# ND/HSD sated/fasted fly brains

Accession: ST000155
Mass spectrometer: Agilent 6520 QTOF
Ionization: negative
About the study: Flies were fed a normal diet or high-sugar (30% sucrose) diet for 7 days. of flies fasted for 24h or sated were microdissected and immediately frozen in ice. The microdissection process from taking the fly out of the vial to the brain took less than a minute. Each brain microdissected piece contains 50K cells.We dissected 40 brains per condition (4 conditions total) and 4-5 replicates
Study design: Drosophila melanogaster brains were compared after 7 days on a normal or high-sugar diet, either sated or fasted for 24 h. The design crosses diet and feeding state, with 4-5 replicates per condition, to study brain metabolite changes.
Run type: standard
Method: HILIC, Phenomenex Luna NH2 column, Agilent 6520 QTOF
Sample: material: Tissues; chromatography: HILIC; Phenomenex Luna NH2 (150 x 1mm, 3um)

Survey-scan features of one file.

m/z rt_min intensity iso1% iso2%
533.813 19.50 9.7e2 - -
500.838 19.50 9.6e2 - -
255.233 19.50 9.2e2 - -
490.803 19.50 8.4e2 - -
173.079 19.50 7.2e2 - -
314.906 19.50 6.0e2 - -
176.930 19.51 1.0e3 - -
358.884 19.51 8.4e2 - -
455.834 19.51 7.8e2 - -
415.874 19.51 7.3e2 - -
612.788 19.51 7.3e2 - -
520.839 19.51 6.9e2 - -
380.906 19.53 8.9e2 - -
439.875 19.53 8.1e2 - -
176.048 19.53 7.6e2 - -
259.920 19.55 1.1e3 - -
457.831 19.55 8.0e2 - -
956.982 19.56 7.2e2 - -
442.864 19.56 6.3e2 - -
314.893 19.58 6.1e2 - -
371.865 19.58 6.0e2 - -
750.961 19.58 5.2e2 - -
516.026 19.60 1.2e3 - -
690.995 19.60 1.0e3 - -
654.970 19.60 8.8e2 - -
399.030 19.60 8.5e2 - -
363.081 19.60 8.2e2 - -
346.054 19.63 1.1e3 - -
494.937 19.63 7.2e2 - -
176.983 19.65 6.8e2 - -
416.961 19.65 6.7e2 - -
254.905 19.66 6.1e2 - -
416.271 19.71 5.9e2 - -
152.932 19.73 9.6e2 - -
794.013 19.73 5.9e2 - -
260.914 19.73 5.4e2 - -
98.953 19.75 9.6e2 - -
360.968 19.76 9.2e2 - -
360.963 19.78 8.9e2 - -
1086.022 19.78 6.2e2 - -
